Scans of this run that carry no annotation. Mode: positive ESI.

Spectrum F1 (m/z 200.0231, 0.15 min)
54.986 ... 5
56.963 ... 3
71.949 ... 5
98.970 ... 100
99.003 ... 1
116.979 ... 4
139.993 ... 15
157.963 ... 2
158.001 ... 1
158.966 ... 3
158.986 ... 11
159.024 ... 7
176.997 ... 3
177.035 ... 2

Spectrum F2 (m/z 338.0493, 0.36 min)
71.034 ... 21
73.030 ... 4
88.059 ... 18
90.057 ... 3
105.084 ... 4
124.033 ... 2
177.033 ... 100
179.030 ... 98
194.057 ... 2
196.054 ... 2
230.033 ... 3
232.029 ... 7
283.032 ... 3
285.031 ... 15

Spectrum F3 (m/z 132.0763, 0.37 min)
58.066 ... 11
86.055 ... 7
86.070 ... 3
86.094 ... 47
87.049 ... 2
90.052 ... 100
114.060 ... 6
115.048 ... 4

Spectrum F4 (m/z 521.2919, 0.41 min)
114.891 ... 69
136.941 ... 87
226.987 ... 79
234.920 ... 85
243.013 ... 31
316.918 ... 33
324.968 ... 67
325.017 ... 100
356.994 ... 35
421.170 ... 57
423.158 ... 76
445.108 ... 78
472.242 ... 80
483.082 ... 61

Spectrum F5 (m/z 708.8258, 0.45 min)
136.940 ... 24
147.101 ... 2
218.943 ... 22
234.917 ... 59
316.918 ... 52
332.896 ... 67
414.900 ... 51
430.869 ... 8
512.874 ... 100
528.853 ... 15
610.849 ... 100
611.345 ... 3
626.832 ... 9
708.825 ... 48

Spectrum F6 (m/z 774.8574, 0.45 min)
218.942 ... 18
234.917 ... 30
300.940 ... 26
316.920 ... 58
332.893 ... 17
398.927 ... 17
414.896 ... 27
480.927 ... 31
496.900 ... 27
496.920 ... 19
578.902 ... 27
594.882 ... 63
676.879 ... 24
774.860 ... 100

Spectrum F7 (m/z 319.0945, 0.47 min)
94.931 ... 13
122.926 ... 3
136.941 ... 46
138.939 ... 67
160.907 ... 2
176.877 ... 4
176.935 ... 3
218.945 ... 15
220.906 ... 2
220.942 ... 37
234.914 ... 2
236.916 ... 19
274.908 ... 7
319.096 ... 100

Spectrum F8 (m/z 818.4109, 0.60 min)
105.071 ... 1
119.086 ... 11
135.081 ... 3
267.123 ... 2
281.139 ... 6
295.118 ... 1
387.180 ... 22
397.201 ... 1
404.207 ... 14
415.212 ... 100
432.239 ... 46
818.409 ... 19

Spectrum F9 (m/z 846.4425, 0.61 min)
119.086 ... 12
135.081 ... 4
281.138 ... 9
295.117 ... 2
397.201 ... 2
413.885 ... 1
415.210 ... 100
432.237 ... 39
846.440 ... 14

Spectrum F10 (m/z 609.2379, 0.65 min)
116.968 ... 8
134.978 ... 2
152.988 ... 1
195.036 ... 100
609.241 ... 32

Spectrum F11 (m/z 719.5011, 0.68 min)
286.146 ... 4
287.147 ... 6
288.153 ... 5
388.182 ... 4
415.210 ... 9
416.218 ... 7
417.222 ... 5
432.229 ... 5
433.238 ... 5
437.191 ... 10
453.168 ... 100
455.172 ... 6
479.140 ... 16
719.499 ... 80

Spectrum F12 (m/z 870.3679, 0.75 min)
453.168 ... 19
454.171 ... 39
455.169 ... 100
456.171 ... 80
870.376 ... 21

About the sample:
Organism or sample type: Homo sapiens
Study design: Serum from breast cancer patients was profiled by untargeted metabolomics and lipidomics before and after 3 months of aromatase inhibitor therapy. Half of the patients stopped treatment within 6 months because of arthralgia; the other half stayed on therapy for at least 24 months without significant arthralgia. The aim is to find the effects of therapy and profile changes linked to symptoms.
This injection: treatment: before aromatase inhibitor therapy; time: baseline; material: serum; method: positive mode; clinical group: stopped therapy within 6 months due to arthralgia
Study: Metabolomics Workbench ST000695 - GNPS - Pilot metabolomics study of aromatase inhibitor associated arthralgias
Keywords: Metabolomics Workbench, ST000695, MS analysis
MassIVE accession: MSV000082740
